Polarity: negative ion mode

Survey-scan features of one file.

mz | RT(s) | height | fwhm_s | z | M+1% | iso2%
123.898 | 396 | 6.1e0 | 14 | - | - | -
849.267 | 397 | 7.1e0 | 2 | - | - | -
165.905 | 397 | 7.1e0 | 4 | - | - | -
122.894 | 397 | 6.0e0 | 6 | - | - | -
178.979 | 398 | 1.1e1 | 7 | - | - | -
117.928 | 399 | 2.4e1 | 7 | - | - | -
118.949 | 399 | 6.1e0 | 4 | - | - | -
197.814 | 399 | 3.0e0 | 3 | - | - | -
645.277 | 400 | 1.1e1 | 5 | - | - | -
519.325 | 401 | 3.0e0 | 4 | - | - | -
677.122 | 401 | 8.8e0 | 5 | - | - | -
535.081 | 402 | 1.2e1 | 3 | - | - | -
607.168 | 402 | 3.0e0 | 4 | - | - | -
537.070 | 402 | 5.1e0 | 6 | - | - | -
506.129 | 403 | 1.2e1 | 4 | - | - | -
137.009 | 403 | 4.1e1 | 41 | - | - | -
115.920 | 404 | 2.9e1 | 19 | - | - | -
534.060 | 404 | 1.5e1 | 5 | - | - | -
114.938 | 404 | 8.1e0 | 4 | - | - | -
448.066 | 404 | 7.1e0 | 5 | - | - | -
145.929 | 404 | 1.7e1 | 9 | - | - | -
122.902 | 404 | 5.3e0 | 4 | - | - | -
270.875 | 405 | 9.1e0 | 3 | - | - | -
103.922 | 406 | 1.5e1 | 4 | - | - | -
561.314 | 406 | 1.0e1 | 4 | - | - | -
101.940 | 406 | 7.1e0 | 5 | - | - | -
134.988 | 407 | 9.1e0 | 7 | - | - | -
173.872 | 409 | 1.1e1 | 4 | - | - | -
199.859 | 410 | 6.1e0 | 5 | - | - | -
112.987 | 410 | 6.1e0 | 6 | - | - | -
118.939 | 411 | 8.6e0 | 5 | - | - | -
114.930 | 411 | 7.1e0 | 4 | - | - | -
283.114 | 411 | 5.1e0 | 2 | - | - | -
570.264 | 413 | 4.1e0 | 4 | - | - | -
125.874 | 413 | 1.6e1 | 6 | - | - | -
178.980 | 413 | 1.4e1 | 3 | - | - | -
190.927 | 413 | 9.1e0 | 4 | - | - | -
145.933 | 414 | 1.2e1 | 8 | - | - | -
603.339 | 414 | 8.1e0 | 5 | - | - | -
160.846 | 414 | 6.1e0 | 5 | - | - | -
229.021 | 414 | 7.1e0 | 5 | - | - | -
128.931 | 415 | 5.1e0 | 4 | - | - | -
218.874 | 415 | 1.2e1 | 4 | - | - | -
123.907 | 415 | 6.0e0 | 5 | - | - | -
112.984 | 416 | 8.1e0 | 5 | - | - | -
134.990 | 417 | 2.1e1 | 4 | - | - | -
173.870 | 418 | 1.5e1 | 4 | - | - | -
117.929 | 419 | 1.7e1 | 6 | - | - | -
144.925 | 420 | 1.2e1 | 3 | - | - | -
127.873 | 420 | 1.3e1 | 5 | - | - | -
141.868 | 420 | 5.1e0 | 3 | - | - | -
127.868 | 421 | 1.3e1 | 7 | - | - | -
469.775 | 421 | 8.1e0 | 7 | - | - | -
123.902 | 422 | 7.1e0 | 5 | - | - | -
352.865 | 422 | 9.1e0 | 5 | - | - | -
677.137 | 422 | 6.1e0 | 3 | - | - | -
178.983 | 423 | 8.1e0 | 6 | - | - | -
206.975 | 423 | 2.2e1 | 6 | - | - | -
173.868 | 423 | 1.2e1 | 3 | - | - | -
262.858 | 423 | 7.1e0 | 5 | - | - | -
115.922 | 424 | 3.4e1 | 5 | - | - | -
102.949 | 424 | 3.0e1 | 36 | - | - | -
145.933 | 424 | 1.1e1 | 5 | - | - | -
101.942 | 424 | 6.1e0 | 5 | - | - | -
147.890 | 424 | 4.1e0 | 3 | - | - | -
190.931 | 424 | 8.5e0 | 8 | - | - | -
125.930 | 424 | 8.1e0 | 7 | - | - | -
125.877 | 426 | 2.1e1 | 13 | - | - | -
174.878 | 426 | 1.2e1 | 4 | - | - | -
151.927 | 426 | 5.1e0 | 5 | - | - | -
134.894 | 426 | 1.0e1 | 8 | - | - | -
100.932 | 428 | 2.3e1 | 8 | - | - | -
135.902 | 428 | 9.1e0 | 6 | - | - | -
206.974 | 429 | 1.8e1 | 3 | - | - | -
127.870 | 429 | 1.6e1 | 3 | - | - | -
262.860 | 429 | 7.1e0 | 3 | - | - | -
145.929 | 429 | 1.2e1 | 5 | - | - | -
183.017 | 430 | 1.7e1 | 5 | - | - | -
134.987 | 431 | 1.1e1 | 5 | - | - | -
101.943 | 433 | 1.1e1 | 4 | - | - | -
134.899 | 435 | 1.4e1 | 4 | - | - | -
162.986 | 435 | 1.3e1 | 3 | - | - | -
189.856 | 435 | 5.1e0 | 5 | - | - | -
146.936 | 436 | 1.3e1 | 7 | - | - | -
378.792 | 436 | 5.1e0 | 6 | - | - | -
170.835 | 437 | 5.1e0 | 3 | - | - | -
123.903 | 437 | 6.1e0 | 5 | - | - | -
100.933 | 438 | 1.9e1 | 3 | - | - | -
187.851 | 439 | 7.0e0 | 5 | - | - | -
103.920 | 439 | 1.5e1 | 10 | - | - | -
242.177 | 441 | 2.1e1 | 6 | - | - | -
137.009 | 441 | 3.7e1 | 5 | - | - | -
172.859 | 441 | 1.2e1 | 4 | - | - | -
190.925 | 441 | 1.2e1 | 6 | - | - | -
125.929 | 441 | 9.5e0 | 4 | - | - | -
122.895 | 441 | 7.1e0 | 3 | - | - | -
144.919 | 442 | 1.6e1 | 6 | - | - | -
134.985 | 442 | 1.1e1 | 5 | - | - | -
123.899 | 442 | 7.1e0 | 5 | - | - | -
135.900 | 442 | 1.1e1 | 2 | - | - | -
